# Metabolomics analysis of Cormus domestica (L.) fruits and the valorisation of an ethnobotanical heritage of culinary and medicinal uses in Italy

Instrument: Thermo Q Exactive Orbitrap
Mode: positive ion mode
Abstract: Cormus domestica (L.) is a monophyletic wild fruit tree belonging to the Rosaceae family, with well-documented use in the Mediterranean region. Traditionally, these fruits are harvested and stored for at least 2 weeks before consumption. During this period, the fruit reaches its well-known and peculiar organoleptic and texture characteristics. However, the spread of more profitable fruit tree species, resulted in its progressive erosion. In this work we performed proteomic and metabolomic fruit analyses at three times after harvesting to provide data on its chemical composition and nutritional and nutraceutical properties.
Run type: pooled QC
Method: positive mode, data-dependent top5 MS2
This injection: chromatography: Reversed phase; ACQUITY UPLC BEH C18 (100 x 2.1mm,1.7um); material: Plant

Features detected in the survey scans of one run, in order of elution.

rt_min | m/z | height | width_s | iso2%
5.70 | 507.2048 | 1.2e6 | 3 | -
5.70 | 255.0988 | 1.2e6 | 4 | -
5.70 | 488.2700 | 7.0e5 | 3 | -
5.71 | 213.1458 | 3.9e6 | 5 | -
5.71 | 231.1589 | 3.1e6 | 4 | -
5.71 | 143.0337 | 1.6e6 | 12 | -
5.71 | 279.1567 | 9.7e5 | 6 | -
5.71 | 427.1573 | 9.5e5 | 3 | -
5.71 | 195.1378 | 7.1e5 | 6 | -
5.71 | 467.1522 | 6.9e5 | 3 | -
5.71 | 225.1112 | 6.5e5 | 10 | -
5.71 | 191.1641 | 6.2e5 | 4 | -
5.73 | 341.1933 | 9.1e5 | 3 | -
5.73 | 385.1831 | 8.6e5 | 25 | -
5.74 | 292.2270 | 3.5e6 | 3 | -
5.74 | 371.1675 | 3.4e6 | 7 | -
5.74 | 249.1096 | 3.2e6 | 4 | -
5.74 | 141.0909 | 1.9e6 | 89 | -
5.74 | 435.0920 | 7.9e5 | 5 | -
5.74 | 443.2250 | 7.5e5 | 4 | -
5.74 | 457.0740 | 6.7e5 | 5 | -
5.74 | 272.1855 | 6.4e5 | 5 | -
5.74 | 636.4309 | 6.3e5 | 3 | -
5.74 | 305.1359 | 6.0e5 | 4 | -
5.74 | 139.9528 | 5.9e5 | 219 | -
5.75 | 227.1276 | 2.2e6 | 4 | -
5.75 | 313.1256 | 5.7e5 | 8 | -
5.77 | 545.1991 | 3.1e6 | 3 | -
5.77 | 267.1202 | 2.5e6 | 6 | -
5.77 | 419.0946 | 2.2e6 | 4 | -
5.77 | 318.2275 | 2.1e6 | 7 | -
5.77 | 147.0439 | 1.4e6 | 5 | -
5.77 | 197.0781 | 1.4e6 | 10 | -
5.77 | 221.1166 | 1.3e6 | 4 | -
5.77 | 131.0338 | 1.3e6 | 6 | -
5.77 | 414.1393 | 8.7e5 | 5 | -
5.77 | 290.1962 | 7.0e5 | 6 | -
5.77 | 215.0551 | 6.0e5 | 4 | -
5.78 | 127.1116 | 3.9e6 | 6 | -
5.78 | 155.1065 | 3.8e6 | 5 | -
5.78 | 262.2012 | 3.1e6 | 4 | -
5.78 | 99.0803 | 2.3e6 | 5 | -
5.78 | 187.1328 | 2.2e6 | 5 | -
5.78 | 697.5221 | 1.7e6 | 3 | -
5.78 | 173.1171 | 1.5e6 | 9 | -
5.78 | 431.1675 | 1.3e6 | 4 | -
5.79 | 355.1726 | 6.0e6 | 5 | -
5.79 | 360.2556 | 5.3e6 | 3 | -
5.79 | 219.1226 | 3.9e6 | 3 | -
5.79 | 163.0752 | 3.1e6 | 5 | -
5.79 | 401.2144 | 2.5e6 | 4 | -
5.79 | 173.0810 | 1.8e6 | 3 | -
5.79 | 201.1121 | 1.7e6 | 3 | -
5.79 | 131.0490 | 1.7e6 | 3 | -
5.79 | 155.0702 | 1.2e6 | 5 | -
5.79 | 137.0596 | 9.0e5 | 5 | -
5.79 | 627.2411 | 8.8e5 | 3 | -
5.79 | 342.2639 | 8.7e5 | 6 | -
5.79 | 379.2324 | 7.9e5 | 3 | -
5.79 | 297.1678 | 6.8e5 | 20 | -
5.81 | 517.2254 | 5.2e6 | 5 | -
5.81 | 153.1272 | 4.6e6 | 5 | -
5.81 | 145.1222 | 3.6e6 | 4 | -
5.81 | 323.1464 | 2.3e6 | 5 | -
5.81 | 512.2700 | 2.0e6 | 5 | -
5.81 | 211.1304 | 2.0e6 | 5 | -
5.81 | 171.1378 | 1.5e6 | 4 | -
5.81 | 350.2176 | 1.1e6 | 4 | -
5.81 | 318.1910 | 8.4e5 | 4 | -
5.82 | 233.1146 | 1.9e6 | 7 | -
5.82 | 265.1046 | 9.0e5 | 12 | -
5.82 | 415.1573 | 8.0e5 | 3 | -
5.82 | 228.1593 | 6.9e5 | 6 | -
5.83 | 253.1045 | 4.4e6 | 4 | -
5.83 | 417.1178 | 2.9e6 | 3 | -
5.83 | 167.1041 | 1.5e6 | 3 | -
5.83 | 267.1565 | 1.3e6 | 4 | -
5.83 | 103.0753 | 1.1e6 | 98 | -
5.83 | 243.1226 | 9.0e5 | 5 | -
5.83 | 409.1830 | 7.2e5 | 3 | -
5.83 | 256.1905 | 6.7e5 | 6 | -
5.85 | 273.1671 | 4.0e6 | 10 | -
5.85 | 251.1851 | 1.1e6 | 10 | -
5.85 | 276.1805 | 1.1e6 | 4 | -
5.85 | 237.1460 | 1.1e6 | 4 | -
5.85 | 248.1491 | 8.0e5 | 4 | -
5.85 | 389.1416 | 7.2e5 | 3 | -
5.86 | 313.1620 | 6.3e6 | 3 | -
5.86 | 281.1722 | 2.7e6 | 4 | -
5.86 | 107.0702 | 1.6e6 | 9 | -
5.86 | 208.1905 | 1.4e6 | 7 | -
5.86 | 299.1829 | 1.1e6 | 3 | -
5.86 | 211.1329 | 1.0e6 | 8 | -
5.86 | 180.1592 | 8.0e5 | 6 | -
5.86 | 101.0960 | 7.2e5 | 55 | -
5.88 | 471.0895 | 2.9e6 | 3 | -
5.88 | 216.1593 | 2.5e6 | 4 | -
5.89 | 449.1065 | 2.9e6 | 4 | -
5.89 | 177.0544 | 1.3e6 | 3 | -
5.89 | 131.0338 | 9.2e5 | 4 | -
5.89 | 137.1324 | 8.8e5 | 9 | -
5.89 | 209.0808 | 8.0e5 | 4 | -
5.90 | 302.6908 | 5.6e6 | 3 | -
5.90 | 611.4853 | 4.2e6 | 3 | -
5.90 | 583.4540 | 3.2e6 | 3 | -
5.90 | 294.7087 | 2.4e6 | 3 | -
5.90 | 310.6769 | 1.7e6 | 3 | -
5.90 | 604.3829 | 1.5e6 | 3 | -
5.90 | 314.6738 | 1.5e6 | 3 | -
5.90 | 207.0987 | 1.1e6 | 7 | -
5.90 | 311.6772 | 9.1e5 | 3 | -
5.90 | 315.6722 | 9.0e5 | 3 | -
5.90 | 451.1573 | 8.1e5 | 3 | -
5.92 | 143.0337 | 1.4e6 | 6 | -
5.92 | 318.2275 | 1.4e6 | 4 | -
5.92 | 289.0707 | 9.9e5 | 3 | -
5.92 | 225.1485 | 8.7e5 | 5 | -
5.92 | 396.3094 | 8.7e5 | 3 | -
5.92 | 318.1909 | 7.8e5 | 5 | -
5.92 | 247.1303 | 7.5e5 | 3 | -
5.92 | 427.1574 | 6.8e5 | 3 | -
5.93 | 295.1516 | 6.4e6 | 4 | -
5.93 | 275.0913 | 4.2e6 | 4 | -
5.93 | 257.1357 | 3.1e6 | 8 | -
5.93 | 127.1116 | 2.4e6 | 5 | -
5.93 | 459.1260 | 2.2e6 | 4 | -
5.93 | 299.1469 | 1.9e6 | 4 | -
5.93 | 332.2582 | 1.4e6 | 4 | -
5.93 | 277.1410 | 1.2e6 | 6 | -
5.93 | 145.1222 | 8.7e5 | 4 | -
5.94 | 239.1252 | 6.3e6 | 4 | -
5.94 | 289.1645 | 4.1e6 | 4 | -
5.94 | 473.1992 | 3.0e6 | 4 | -
5.94 | 321.1308 | 2.3e6 | 4 | -
5.94 | 183.0780 | 1.6e6 | 6 | -
5.94 | 461.8566 | 1.3e6 | 3 | -
5.94 | 225.1093 | 1.2e6 | 5 | -
5.94 | 262.2012 | 9.5e5 | 3 | -
5.94 | 627.2411 | 9.0e5 | 5 | -
5.94 | 205.0603 | 8.0e5 | 6 | -
5.94 | 353.1934 | 7.5e5 | 10 | -
5.96 | 107.0854 | 4.9e6 | 20 | -
5.96 | 169.1222 | 4.3e6 | 11 | -
5.96 | 151.1116 | 3.9e6 | 11 | -
5.96 | 191.1039 | 1.1e6 | 10 | -
5.96 | 307.1515 | 9.3e5 | 7 | -
5.96 | 487.2146 | 8.6e5 | 3 | -
5.96 | 352.2327 | 8.0e5 | 3 | -
5.96 | 246.2062 | 5.6e5 | 11 | -
5.97 | 172.2058 | 5.6e6 | 7 | -
5.97 | 129.1272 | 2.5e6 | 3 | -
5.97 | 111.1167 | 2.4e6 | 5 | -
5.97 | 161.0959 | 1.5e6 | 7 | -
5.97 | 297.1308 | 1.4e6 | 11 | -
5.97 | 309.1906 | 9.9e5 | 4 | -
5.97 | 147.1378 | 9.7e5 | 3 | -
5.98 | 463.2146 | 2.7e6 | 3 | -
5.98 | 281.1722 | 2.5e6 | 5 | -
5.98 | 309.1671 | 1.9e6 | 5 | -
5.98 | 261.1096 | 1.1e6 | 3 | -
5.98 | 223.1691 | 7.3e5 | 4 | -
5.98 | 393.1881 | 6.7e5 | 5 | -
6.00 | 189.0372 | 3.2e6 | 8 | -
6.00 | 577.2252 | 8.0e5 | 3 | -
6.01 | 195.0867 | 3.1e6 | 11 | -
6.01 | 353.1569 | 3.0e6 | 4 | -
6.01 | 193.1310 | 1.9e6 | 4 | -
6.01 | 213.1595 | 1.4e6 | 4 | -
6.01 | 595.1654 | 1.4e6 | 3 | -
6.01 | 617.1474 | 1.2e6 | 3 | -
6.01 | 318.1910 | 7.9e5 | 4 | -
6.01 | 348.2015 | 5.9e5 | 3 | -
6.03 | 323.1464 | 3.6e6 | 5 | -
6.03 | 181.0709 | 3.0e6 | 11 | -
6.03 | 242.2840 | 2.9e6 | 4 | -
6.03 | 173.9848 | 2.7e6 | 28 | -
6.03 | 489.2304 | 9.5e5 | 4 | -
6.03 | 346.2221 | 7.5e5 | 6 | -
6.03 | 164.0599 | 6.5e5 | 11 | -
6.03 | 279.5496 | 6.4e5 | 3 | -
6.04 | 317.0654 | 3.9e6 | 6 | -
6.04 | 397.1831 | 2.9e6 | 4 | -
6.04 | 481.1678 | 1.8e6 | 3 | -
6.04 | 140.0680 | 1.2e6 | 21 | -
6.04 | 441.1730 | 1.0e6 | 4 | -
6.04 | 327.1413 | 8.3e5 | 11 | -
6.04 | 415.1938 | 6.6e5 | 12 | -
6.04 | 345.1882 | 6.2e5 | 9 | -
6.05 | 340.2594 | 3.7e6 | 3 | -
6.05 | 345.1519 | 3.0e6 | 3 | -
6.05 | 351.2503 | 1.6e6 | 3 | -
6.05 | 340.1966 | 1.1e6 | 3 | -
6.07 | 427.7885 | 1.9e6 | 3 | -
6.07 | 429.1731 | 1.4e6 | 4 | -
6.07 | 810.6062 | 1.2e6 | 3 | -
6.08 | 153.1273 | 3.6e6 | 5 | -
6.08 | 227.1277 | 3.0e6 | 5 | -
6.08 | 355.1726 | 2.3e6 | 4 | -
6.08 | 353.1933 | 1.3e6 | 5 | -
6.09 | 329.1570 | 6.7e6 | 5 | 11
